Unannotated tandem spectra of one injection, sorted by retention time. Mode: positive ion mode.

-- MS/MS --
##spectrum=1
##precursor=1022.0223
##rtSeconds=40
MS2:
66.007|5  101.004|33  564.818|34  599.140|40
640.681|57  743.079|34  772.715|46  824.636|28
864.713|14  943.999|100  944.976|34  946.001|25
954.492|14

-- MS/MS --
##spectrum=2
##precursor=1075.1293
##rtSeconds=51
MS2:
107.963|23  154.047|36  154.095|100  157.088|17
158.108|15  159.065|35  286.994|16  433.252|33
543.780|31  583.205|17  650.690|15  672.905|17
683.125|21  706.549|9  709.960|19  781.676|24
811.056|26  857.688|24  923.027|21  928.502|13
984.561|5  1033.984|10

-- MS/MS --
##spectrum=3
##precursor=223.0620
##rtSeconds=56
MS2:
120.949|80  122.973|76  149.139|74  149.972|100
166.959|64  178.077|78  195.920|20

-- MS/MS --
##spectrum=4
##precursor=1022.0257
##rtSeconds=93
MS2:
101.008|35  132.988|28  172.059|51  356.146|5
437.425|33  562.725|42  562.895|13  570.718|30
593.124|36  694.066|32  776.704|28  781.721|31
842.056|25  862.357|11  862.912|27  944.005|100
944.967|16  945.019|24

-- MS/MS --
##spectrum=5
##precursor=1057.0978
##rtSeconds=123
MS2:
70.030|8  107.967|100  132.982|33  136.077|50
190.973|39  398.881|68  478.913|12  496.795|47
599.120|51  611.273|41  615.586|20  704.666|30
798.054|49  809.690|21  884.330|16  892.767|33
943.977|26  945.991|23  947.936|20  985.634|26
995.927|24  996.945|29

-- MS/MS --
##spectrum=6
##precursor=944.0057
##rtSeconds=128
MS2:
107.969|30  161.042|38  176.085|30  210.950|4
428.872|33  451.503|38  460.812|30  490.935|32
520.209|25  578.806|22  583.850|29  694.701|25
694.754|21  746.812|34  746.866|20  751.890|17
819.467|11  825.591|29  943.992|100

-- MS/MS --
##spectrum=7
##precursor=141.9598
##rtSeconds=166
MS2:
69.954|44  88.970|37  102.049|36  103.039|44
124.961|43  128.046|36  129.059|100  129.100|15
130.065|59

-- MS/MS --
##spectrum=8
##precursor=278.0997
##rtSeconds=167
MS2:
101.949|16  103.059|25  104.053|29  105.059|42
127.043|17  128.050|18  129.002|17  129.057|58
130.064|91  132.044|21  144.075|22  145.050|27
146.058|100  146.083|20  147.063|19  147.984|20
152.950|17  161.048|37  178.030|22  194.033|19
198.099|17  278.097|23

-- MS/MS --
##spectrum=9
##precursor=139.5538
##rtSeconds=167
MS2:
63.928|23  70.088|20  89.042|26  99.995|19
102.048|26  102.112|8  102.958|9  103.043|19
105.060|13  106.061|17  107.880|16  108.038|24
128.051|82  128.073|13  129.057|100  130.061|18
131.015|6  132.044|60  136.040|20

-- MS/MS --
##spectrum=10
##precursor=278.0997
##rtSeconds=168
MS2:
45.009|9  56.924|9  63.933|8  98.901|8
102.047|10  105.057|11  106.065|11  108.042|9
115.890|9  117.058|10  128.051|29  129.057|88
130.065|57  131.070|16  145.052|20  146.030|9
146.060|100  147.064|14  156.053|9  161.046|27
178.031|11  194.028|15

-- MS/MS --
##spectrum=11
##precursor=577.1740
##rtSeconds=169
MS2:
188.914|16  228.021|10  243.020|13  245.047|4
250.908|11  278.084|16  300.077|100  301.083|14
301.717|13  301.925|7  302.108|4  304.007|6
318.082|29  319.096|16  321.841|7  347.161|12
424.272|14  498.857|15  536.196|15

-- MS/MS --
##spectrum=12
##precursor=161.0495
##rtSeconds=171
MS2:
54.896|13  86.034|11  89.045|14  90.884|12
102.046|26  104.047|17  105.057|39  108.046|14
116.912|8  117.058|17  128.048|14  129.058|100
132.046|39  145.050|32  146.092|14  161.046|28

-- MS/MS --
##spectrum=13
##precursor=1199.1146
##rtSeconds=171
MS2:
99.871|6  134.047|7  145.057|6  146.069|7
193.970|7  195.035|8  277.820|7  278.094|100
279.098|20  279.126|8  280.095|6  413.284|8
421.236|6  433.103|6  537.496|6  691.903|8
692.794|6  769.616|6  821.251|6  863.650|6
953.707|6  1020.945|6

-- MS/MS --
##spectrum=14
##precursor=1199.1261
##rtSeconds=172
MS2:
57.061|20  130.065|25  160.893|21  271.097|14
277.150|23  278.096|100  279.090|46  437.188|22
442.741|22  449.218|21  479.842|24  537.131|23
576.204|26  595.240|24  628.763|20  687.606|14
725.578|16  836.735|18  921.964|13  922.024|14
925.170|25  1013.099|22

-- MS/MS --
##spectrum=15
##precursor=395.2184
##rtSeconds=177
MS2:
50.023|18  100.017|26  119.071|18  131.075|20
145.088|25  149.013|30  153.897|10  160.108|26
161.117|16  162.883|16  169.062|26  184.054|18
188.106|100  189.105|28  194.899|21  218.888|10
229.062|13  241.901|13  292.891|16  327.201|6
377.194|11

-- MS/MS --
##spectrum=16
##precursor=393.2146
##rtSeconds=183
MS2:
116.104|46  118.064|37  131.072|38  144.081|31
145.081|46  149.026|84  152.948|28  158.992|40
160.115|41  161.114|94  162.957|41  173.079|50
188.108|85  189.100|36  218.935|32  220.103|38
227.076|36  234.130|30  239.899|30  311.159|29
364.858|35  393.218|100

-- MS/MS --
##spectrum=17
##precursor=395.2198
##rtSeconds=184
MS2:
118.063|18  130.060|15  132.086|29  140.978|23
144.072|48  144.851|29  144.985|5  160.110|22
161.126|27  173.083|20  173.163|8  174.086|27
174.956|17  188.106|100  188.919|9  207.045|15
238.960|9  295.126|23  349.170|18  372.778|12
393.206|15  395.219|14

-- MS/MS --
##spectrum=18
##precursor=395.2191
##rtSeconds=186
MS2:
105.136|19  107.971|16  118.068|38  119.085|15
125.977|16  130.062|19  137.143|16  145.088|17
146.095|18  148.935|18  149.018|17  160.109|30
161.118|15  166.017|19  188.106|100  189.006|15
189.112|28  208.887|14  228.039|22  250.961|15
294.139|15  294.367|15

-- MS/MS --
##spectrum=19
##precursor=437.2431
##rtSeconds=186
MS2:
107.978|18  117.045|44  188.861|25  199.930|52
245.842|13  250.174|46  275.899|34  295.208|26
300.860|41  302.918|37  315.867|39  323.231|27
330.200|21  341.245|25  358.186|46  364.174|39
377.187|35  406.827|21  423.223|30  431.092|16
432.209|29  437.240|100

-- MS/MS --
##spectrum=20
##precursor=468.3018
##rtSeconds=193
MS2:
108.083|40  122.096|43  139.046|28  148.084|26
149.095|25  153.110|29  154.122|52  161.100|25
187.090|27  215.094|26  220.141|25  223.112|27
235.114|30  252.161|32  386.235|52  390.258|48
400.243|27  418.253|58  419.248|40  436.242|36
437.278|28  468.297|100

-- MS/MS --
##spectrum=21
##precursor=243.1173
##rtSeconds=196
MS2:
103.054|5  105.070|6  181.076|37  182.083|15
209.070|31  210.079|100  211.082|13  225.102|90
226.105|12

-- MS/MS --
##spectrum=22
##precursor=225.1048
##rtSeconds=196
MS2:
63.963|35  98.951|42  110.974|31  125.012|42
134.854|47  140.900|32  145.907|34  146.184|36
168.920|31  174.982|32  175.831|37  179.074|39
180.079|33  181.072|35  184.968|35  185.927|32
195.088|31  209.037|31  210.031|35  210.078|100
211.076|38  220.182|50

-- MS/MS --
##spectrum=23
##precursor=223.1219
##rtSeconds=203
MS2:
59.910|13  93.883|12  95.089|12  105.065|13
106.851|12  110.035|100  111.038|12  111.066|13
117.069|15  120.949|14  121.067|13  126.967|13
136.010|14  141.970|12  152.055|16  154.032|12
167.056|65  168.049|15  180.954|18  181.078|11
182.081|14  210.087|12

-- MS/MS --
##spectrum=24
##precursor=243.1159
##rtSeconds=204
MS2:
78.070|10  91.992|12  103.057|20  105.067|10
132.175|14  142.124|10  168.060|13  181.077|41
182.084|28  185.821|12  197.075|11  197.102|20
205.016|12  207.099|12  208.194|11  209.071|57
210.079|77  211.085|15  215.807|11  224.098|11
225.100|100  226.104|18

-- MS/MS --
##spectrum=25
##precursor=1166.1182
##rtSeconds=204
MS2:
158.105|12  158.960|8  196.905|12  203.849|14
214.225|8  241.075|11  245.097|100  246.104|20
247.104|13  263.109|17  477.877|11  538.073|14
538.881|10  719.218|14  784.640|8  857.682|9
878.340|9  936.890|9  943.965|14  986.998|11
1014.633|8  1022.083|11

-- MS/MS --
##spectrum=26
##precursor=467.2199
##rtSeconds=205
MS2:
97.026|30  206.100|15  245.103|56  246.101|100
246.126|29  251.015|29  252.964|28  274.156|20
281.024|16  341.234|16  342.272|24

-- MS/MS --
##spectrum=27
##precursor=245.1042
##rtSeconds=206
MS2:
78.022|13  100.990|13  114.139|13  120.009|14
121.096|17  134.984|13  144.074|9  156.984|15
180.911|11  181.074|15  182.082|29  185.117|10
209.043|10  209.072|22  210.079|100  211.089|15
212.088|11  223.086|10  225.103|81  226.102|34
227.103|13  238.938|12

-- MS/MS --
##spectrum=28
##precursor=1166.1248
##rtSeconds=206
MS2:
51.953|5  132.989|10  158.804|10  224.874|7
234.251|8  245.101|100  245.181|6  246.101|10
247.099|15  277.936|9  454.052|7  623.722|10
639.131|6  667.696|6  699.110|6  731.730|9
794.842|6  831.831|6  839.778|6  931.659|7
944.002|6  1048.319|7

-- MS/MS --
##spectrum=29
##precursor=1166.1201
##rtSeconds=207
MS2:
71.898|9  111.867|9  120.888|8  136.054|8
163.036|8  234.934|8  245.101|100  246.103|22
247.111|11  249.142|7  556.295|9  563.165|8
565.013|10  581.390|7  725.697|10  728.214|13
760.208|7  774.748|11  816.854|8  883.653|7
988.062|9  1086.887|8

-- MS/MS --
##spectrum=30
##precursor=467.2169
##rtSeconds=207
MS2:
124.843|12  131.047|21  167.050|8  203.020|6
212.272|16  232.892|12  239.105|18  245.104|100
246.051|12  246.107|14  246.957|17  250.117|14
257.796|17  265.840|7  268.961|16  274.151|40
274.964|18  356.234|12  356.851|13  383.050|11
397.821|14  420.297|14

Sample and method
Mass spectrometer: maXis
Dose: 10 µM
Extract: methanol
Run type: standard
Study: NIH Pharmacologically Active Library
Repository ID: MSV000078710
